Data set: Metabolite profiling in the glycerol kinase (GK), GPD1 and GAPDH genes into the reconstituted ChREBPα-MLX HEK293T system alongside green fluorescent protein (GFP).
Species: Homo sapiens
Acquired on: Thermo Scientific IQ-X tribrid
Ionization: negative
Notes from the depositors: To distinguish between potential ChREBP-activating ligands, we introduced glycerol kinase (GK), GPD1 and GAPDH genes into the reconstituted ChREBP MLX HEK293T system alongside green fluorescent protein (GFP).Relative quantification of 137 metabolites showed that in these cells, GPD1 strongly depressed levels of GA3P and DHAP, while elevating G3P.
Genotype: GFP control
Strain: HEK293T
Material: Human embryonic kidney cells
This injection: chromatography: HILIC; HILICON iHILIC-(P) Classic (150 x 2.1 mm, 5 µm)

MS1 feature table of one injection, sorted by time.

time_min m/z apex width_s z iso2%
8.76 302.979 2.9e4 10 1 -
8.76 134.925 2.7e4 14 - -
8.76 200.986 2.5e4 10 - -
8.76 303.048 2.1e4 8 - -
8.76 170.997 1.9e4 13 - -
8.76 197.895 1.6e4 6 - -
8.76 167.997 1.6e4 6 - -
8.76 185.057 1.4e4 10 - -
8.78 158.082 1.6e5 11 1 -
8.78 202.072 1.5e5 11 1 8
8.78 228.051 1.4e5 11 1 -
8.78 356.999 1.2e5 8 1 -
8.78 429.020 5.9e4 8 - -
8.78 338.988 5.0e4 8 - -
8.78 485.101 4.4e4 8 1 -
8.78 358.947 2.2e4 6 - -
8.78 416.060 2.1e4 6 - -
8.78 118.951 1.7e4 14 - -
8.78 317.057 1.5e4 8 - -
8.78 122.976 1.4e4 8 - -
8.78 116.900 1.3e4 14 - -
8.78 134.895 1.3e4 10 - -
8.81 383.113 1.9e5 8 1 3
8.81 102.056 6.1e4 14 - -
8.81 519.051 6.0e4 6 - -
8.81 339.123 1.8e4 8 - -
8.81 643.142 1.5e4 6 - -
8.84 124.007 3.5e4 20 - -
8.84 225.985 2.9e4 8 - -
8.84 109.041 2.0e4 47 - -
8.84 187.042 2.0e4 11 - -
8.84 266.088 2.0e4 12 - -
8.84 275.088 1.2e4 8 - -
8.86 261.038 2.2e4 9 - -
8.86 148.044 2.1e4 16 - -
8.86 112.054 1.7e4 27 - -
8.86 140.072 1.4e4 17 - -
8.89 76.970 1.3e5 14 - -
8.89 89.027 7.6e4 11 - -
8.89 112.055 1.5e4 20 - -
8.89 88.042 1.3e4 9 - -
8.91 145.062 9.9e4 17 1 -
8.91 454.571 6.4e4 8 2 -
8.91 241.012 4.3e4 8 - -
8.91 341.019 2.8e4 8 - -
8.91 910.150 2.6e4 8 - -
8.91 382.550 1.7e4 8 - -
8.91 171.041 1.5e4 8 - -
8.94 112.986 1.8e5 69 - -
8.94 259.016 1.4e5 11 1 9
8.94 116.072 1.3e5 363 - -
8.94 121.041 1.1e5 211 1 -
8.94 243.042 8.7e4 9 1 -
8.94 102.056 8.0e4 31 1 -
8.94 449.152 7.6e4 8 1 -
8.94 481.085 7.2e4 8 1 16
8.94 179.020 6.0e4 8 - -
8.94 114.902 5.7e4 366 - -
8.94 86.025 5.4e4 8 - -
8.94 147.030 4.9e4 14 - -
8.94 85.004 4.7e4 59 - -
8.94 127.051 4.4e4 58 - -
8.94 130.051 4.4e4 58 1 -
8.94 443.127 3.8e4 6 - -
8.94 465.109 3.6e4 6 1 -
8.94 356.993 3.6e4 8 - -
8.94 445.053 3.0e4 8 - -
8.94 286.015 2.4e4 9 - -
8.94 258.038 2.4e4 12 - -
8.94 499.047 1.9e4 6 - -
8.94 144.066 1.8e4 48 - -
8.94 129.019 1.7e4 31 - -
8.94 96.977 1.7e4 20 - -
8.94 365.120 1.6e4 6 - -
8.94 358.125 1.6e4 8 - -
8.94 344.110 1.5e4 6 - -
8.94 108.012 1.5e4 58 - -
8.94 611.144 1.4e4 11 - -
8.94 276.980 1.3e4 11 - -
8.94 579.060 1.3e4 8 - -
8.96 308.099 2.0e5 8 1 -
8.96 174.041 8.0e4 16 1 -
8.96 188.056 6.6e4 8 1 110
8.96 535.037 4.9e4 8 1 -
8.96 391.058 3.8e4 6 - -
8.96 274.141 1.6e4 12 - -
8.96 294.083 1.4e4 8 - -
8.96 260.125 1.3e4 8 - -
8.99 489.993 8.5e4 9 1 -
8.99 270.038 6.1e4 9 - -
8.99 478.096 4.8e4 6 - -
8.99 476.074 1.7e4 8 - -
8.99 511.962 1.6e4 8 - -
9.02 241.059 1.4e5 9 1 -
9.02 246.968 9.0e4 8 - -
9.02 150.980 5.3e4 8 - -
9.02 268.916 3.7e4 8 - -
9.02 228.957 2.6e4 9 - -
9.02 324.945 2.1e4 6 - -
9.02 429.019 1.6e4 6 - -
9.04 325.071 5.1e4 8 - -
9.04 435.146 2.7e4 5 - -
9.04 459.031 2.0e4 6 - -
9.04 266.967 1.5e4 8 - -
9.07 282.020 1.7e5 8 2 -
9.07 345.034 7.1e4 9 1 -
9.07 603.003 5.6e4 9 1 10
9.07 111.020 4.4e4 59 - -
9.07 587.029 2.7e4 9 1 -
9.07 700.980 2.0e4 11 1 -
9.07 591.043 1.9e4 9 - -
9.07 141.261 1.4e4 9 - -
9.07 141.265 1.2e4 9 - -
9.07 351.104 1.2e4 8 - -
9.09 265.148 8.7e4 21 1 4
9.09 200.986 3.7e4 9 - -
9.09 123.902 1.7e4 44 - -
9.09 669.021 1.2e4 8 - -
9.12 480.981 2.0e5 9 1 4
9.12 96.960 4.4e4 13 - -
9.12 502.951 3.1e4 8 1 21
9.12 150.971 2.5e4 8 - -
9.12 441.191 2.2e4 8 - -
9.12 96.977 1.8e4 8 - -
9.12 158.009 1.7e4 16 - -
9.12 116.900 1.6e4 30 - -
9.12 401.015 1.6e4 9 - -
9.12 125.036 1.5e4 44 - -
9.12 119.976 1.5e4 25 - -
9.12 314.055 1.3e4 8 - -
9.15 149.009 1.8e5 8 1 -
9.15 209.030 1.4e4 9 - -
9.17 118.999 1.5e5 8 - -
9.17 316.026 6.4e4 8 1 -
9.17 75.009 4.3e4 21 - -
9.17 132.868 1.9e4 17 - -
9.20 76.970 1.9e5 36 - -
9.20 98.025 1.5e5 58 - -
9.20 80.965 7.6e4 6 - -
9.20 114.020 2.4e4 44 - -
9.20 96.977 2.3e4 6 - -
9.20 103.040 1.9e4 58 - -
9.20 386.016 1.6e4 8 - -
9.23 116.960 1.3e5 25 - -
9.23 126.031 4.4e4 95 - -
9.23 165.019 4.1e4 39 - -
9.23 289.115 3.5e4 8 - -
9.23 172.958 2.9e4 24 - -
9.23 95.025 2.6e4 59 - -
9.23 330.059 2.0e4 10 - -
9.23 103.999 2.0e4 16 - -
9.23 124.007 1.9e4 10 - -
9.25 362.050 1.9e5 8 1 -
9.25 101.024 1.3e5 14 - -
9.25 191.020 1.2e5 19 1 -
9.25 248.973 8.0e4 44 - -
9.25 194.906 6.5e4 10 - -
9.25 536.068 6.2e4 8 1 -
9.25 100.986 3.6e4 21 - -
9.25 111.009 3.2e4 44 - -
9.25 116.928 2.9e4 14 - -
9.25 134.895 2.7e4 14 - -
9.25 272.883 1.5e4 10 - -
9.25 305.045 1.2e4 27 - -
9.28 205.035 8.2e4 8 1 -
9.28 154.965 5.6e4 19 - -
9.28 95.980 3.5e4 41 - -
9.28 170.996 2.5e4 27 - -
9.28 96.973 2.4e4 24 - -
9.28 479.091 2.1e4 8 - -
9.28 424.076 2.0e4 6 - -
9.28 143.915 1.6e4 11 - -
9.28 106.944 1.6e4 8 - -
9.28 347.109 1.5e4 6 - -
9.31 319.043 9.9e4 14 1 -
9.31 196.895 4.1e4 13 - -
9.31 369.976 2.4e4 8 - -
9.31 441.997 2.4e4 5 - -
9.31 309.956 2.3e4 8 - -
9.31 325.919 1.7e4 6 - -
9.31 349.977 1.5e4 8 - -
9.31 293.982 1.4e4 6 - -
9.31 332.110 1.3e4 6 - -
9.31 360.105 1.3e4 11 - -
9.31 538.154 1.2e4 6 - -
9.33 545.006 1.3e5 6 1 -
9.33 371.925 8.9e4 8 - -
9.33 532.029 8.2e4 8 - -
9.33 250.972 4.2e4 8 - -
9.33 676.001 3.5e4 6 - -
9.33 194.022 3.0e4 12 - -
9.33 425.080 2.6e4 8 - -
9.33 358.947 2.0e4 6 - -
9.33 323.028 1.8e4 9 - -
9.33 440.950 1.5e4 8 - -
9.33 135.496 1.4e4 6 - -
9.33 480.972 1.4e4 6 - -
9.36 131.046 1.1e5 8 - -
9.36 219.562 4.1e4 8 - -
9.36 440.132 3.7e4 8 - -
9.36 519.051 3.1e4 6 - -
9.36 375.152 2.1e4 8 - -
9.36 152.002 2.1e4 8 - -
9.36 199.001 1.8e4 6 - -
9.36 89.044 1.8e4 51 - -
9.36 356.999 1.8e4 8 - -
9.36 88.042 1.3e4 13 - -
9.38 559.907 2.7e4 8 - -
9.41 317.099 1.5e5 6 1 -
9.41 275.088 6.7e4 6 - -
9.41 325.071 4.8e4 8 - -
9.41 333.094 3.0e4 6 - -
9.41 279.450 3.0e4 17 - -
9.41 89.022 2.9e4 21 - -
9.41 465.476 2.3e4 8 - -
9.41 209.030 2.1e4 11 - -
9.41 787.986 1.8e4 6 - -
9.41 766.017 1.7e4 6 - -
9.41 532.947 1.6e4 11 - -
9.41 778.995 1.3e4 8 - -
9.41 800.965 1.3e4 6 - -
9.44 308.978 8.3e4 9 - -
9.44 211.001 4.4e4 9 - -
9.44 770.023 1.8e4 8 - -
9.44 252.992 1.6e4 8 - -
9.44 638.005 1.3e4 8 - -
9.46 252.490 1.5e5 8 - -
9.46 281.463 1.3e5 8 2 -
9.46 293.486 9.3e4 8 2 -
9.46 264.976 9.0e4 9 2 -
9.46 263.492 4.9e4 8 - -
9.46 282.462 4.9e4 8 - -
9.46 263.462 4.3e4 8 - -
9.46 546.934 3.7e4 9 2 -
9.46 292.967 1.6e4 6 - -
9.49 535.948 1.5e5 8 2 -
9.49 792.440 1.4e5 8 2 -
9.49 625.934 1.4e5 9 1 13
9.49 138.971 1.3e5 11 - -
9.49 90.971 1.2e5 9 - -
9.49 271.464 1.2e5 8 - -
9.49 524.961 1.1e5 8 2 -
9.49 74.994 1.1e5 9 - -
9.49 563.934 7.8e4 8 1 25
9.49 565.912 7.2e4 8 1 19
9.49 126.496 7.0e4 8 - -
9.49 346.055 7.0e4 15 1 -
9.49 567.937 6.6e4 8 1 32
9.49 308.491 6.2e4 8 2 -
9.49 164.072 5.7e4 59 - -
9.49 255.233 5.5e4 59 1 -
9.49 538.943 5.4e4 8 2 -
9.49 561.945 5.3e4 8 - -
9.49 126.499 5.3e4 8 - -
9.49 573.963 4.9e4 8 - -
9.49 270.812 4.8e4 17 - -
9.49 789.445 4.7e4 8 2 -
9.49 609.087 4.3e4 8 1 -
9.49 129.056 4.3e4 59 - -
9.49 576.946 4.1e4 8 2 -
9.49 631.057 4.0e4 6 - -
9.49 84.009 3.9e4 11 - -
9.49 278.871 3.8e4 8 - -
9.49 93.034 3.7e4 6 - -
9.49 617.989 3.6e4 9 - -
9.49 260.862 3.6e4 6 - -
9.49 410.914 3.5e4 5 - -
9.49 212.075 3.4e4 22 - -
9.49 549.939 3.4e4 8 - -
9.49 91.029 3.3e4 50 - -
9.49 800.430 3.3e4 6 1 -
9.49 190.035 3.3e4 8 - -
9.49 312.464 3.3e4 8 - -
9.49 135.045 3.3e4 61 - -
9.49 131.989 3.2e4 8 - -
9.49 565.959 3.2e4 9 2 -
9.49 73.029 2.8e4 9 - -
9.49 276.980 2.7e4 8 - -
9.49 370.934 2.6e4 8 - -
9.49 158.925 2.6e4 9 - -
9.49 311.469 2.6e4 8 - -
9.49 274.460 2.6e4 6 - -
9.49 574.960 2.6e4 8 - -
9.49 283.264 2.6e4 56 - -
9.49 99.989 2.5e4 9 - -
9.49 547.933 2.4e4 6 - -
9.49 87.045 2.4e4 26 - -
9.49 180.066 2.4e4 61 - -
9.49 131.992 2.4e4 8 - -
9.49 583.914 2.2e4 6 - -
9.49 586.942 2.2e4 6 - -
9.49 162.982 2.2e4 59 - -
9.49 243.062 2.2e4 14 - -
9.49 513.974 2.2e4 12 - -
9.49 117.004 2.1e4 9 - -
9.49 104.035 2.1e4 58 - -
9.49 272.480 2.0e4 6 - -
9.49 283.465 1.9e4 8 - -
9.49 118.992 1.9e4 28 - -
9.49 748.054 1.8e4 11 - -
9.49 72.009 1.7e4 31 - -
9.49 309.490 1.7e4 6 - -
9.49 116.900 1.7e4 12 - -
9.49 144.030 1.7e4 73 - -
9.49 76.991 1.6e4 6 - -
9.49 520.966 1.6e4 8 - -
9.49 307.151 1.6e4 9 - -
9.49 294.485 1.5e4 6 - -
9.49 100.004 1.5e4 50 - -
9.49 200.056 1.5e4 12 - -
9.49 830.444 1.3e4 8 - -
9.49 301.474 1.3e4 6 - -
9.49 155.046 1.2e4 17 - -
9.49 185.111 1.2e4 8 - -
9.49 235.170 1.2e4 11 - -
9.49 295.807 1.2e4 14 - -
9.51 130.087 1.9e5 61 - -
9.51 146.046 1.3e5 6 - -
9.51 142.051 8.1e4 366 - -
9.51 96.009 7.2e4 56 - -
9.51 349.054 5.0e4 8 - -
9.51 302.010 2.5e4 6 - -
9.51 415.520 2.3e4 6 - -
9.51 148.040 2.1e4 58 - -
9.51 75.771 2.0e4 6 - -
9.51 97.041 2.0e4 58 - -
9.51 178.051 1.7e4 79 - -
9.51 75.772 1.7e4 8 - -
9.51 140.046 1.4e4 59 - -
9.51 321.076 1.4e4 8 - -
9.54 151.038 9.0e4 8 2 -
9.54 130.033 8.3e4 8 - -
9.56 370.978 1.7e5 6 - -
9.56 96.960 1.3e5 9 - -
9.56 607.173 4.7e4 6 - -
9.56 569.238 3.9e4 8 1 -
9.56 226.942 3.7e4 8 - -
9.56 288.959 3.1e4 6 - -
9.56 210.972 2.1e4 8 - -
9.56 166.975 1.3e4 14 - -
9.59 89.027 7.3e4 9 - -
9.59 115.004 5.5e4 14 - -
9.59 125.024 4.4e4 6 - -
9.59 289.995 3.0e4 8 - -
9.59 284.911 2.9e4 6 - -
9.59 218.013 2.4e4 6 - -
9.59 187.024 2.0e4 6 - -
9.59 105.019 2.0e4 12 - -
9.59 244.997 1.8e4 8 - -
9.59 96.972 1.8e4 8 - -
9.59 112.054 1.3e4 9 - -
9.59 94.983 1.3e4 11 - -
9.59 194.906 1.2e4 8 - -
9.61 742.067 1.0e5 8 1 -
9.61 80.965 8.3e4 15 - -
9.61 309.506 2.6e4 8 2 -
9.61 338.066 2.4e4 8 - -
9.61 96.973 1.8e4 8 - -
9.61 332.021 1.7e4 8 - -
9.61 620.019 1.5e4 8 - -
9.61 103.999 1.3e4 19 - -
9.61 356.990 1.2e4 6 - -
9.64 79.957 1.8e5 11 - -
9.64 174.947 1.2e4 26 - -
9.66 96.962 1.2e5 12 1 -
9.66 196.931 7.6e4 9 - -
9.66 387.035 6.9e4 9 1 -
9.66 96.963 6.2e4 11 - -
9.66 194.935 6.1e4 8 - -
9.66 97.959 5.5e4 11 - -
9.66 289.068 4.1e4 11 - -
9.66 194.937 3.9e4 11 - -
9.66 118.942 3.0e4 9 - -
9.66 321.054 2.3e4 8 2 -
9.66 603.955 1.6e4 12 - -
9.66 132.868 1.4e4 8 - -
9.66 106.944 1.3e4 6 - -
9.69 402.010 1.5e5 9 1 3
9.69 195.927 6.8e4 9 - -
9.69 176.917 4.5e4 8 - -
9.69 643.116 4.0e4 9 1 -
9.69 271.057 4.0e4 9 - -
9.69 499.978 3.2e4 6 - -
9.69 216.909 3.1e4 9 - -
9.72 232.883 5.4e4 9 - -
9.72 134.916 4.6e4 11 - -
9.72 293.534 3.5e4 9 2 -
9.72 194.917 2.9e4 6 - -
9.72 686.041 2.6e4 8 - -
9.72 134.895 2.5e4 12 - -
9.72 196.885 1.8e4 6 - -
9.72 243.018 1.6e4 6 - -
9.74 191.020 1.6e5 8 1 -
9.74 174.937 6.5e4 12 - -
9.77 275.088 1.7e5 6 1 -
9.77 116.928 2.2e4 17 - -
9.77 254.991 1.9e4 8 - -
9.77 318.094 1.7e4 8 - -
9.77 194.906 1.7e4 6 - -
9.77 404.044 1.4e4 8 - -
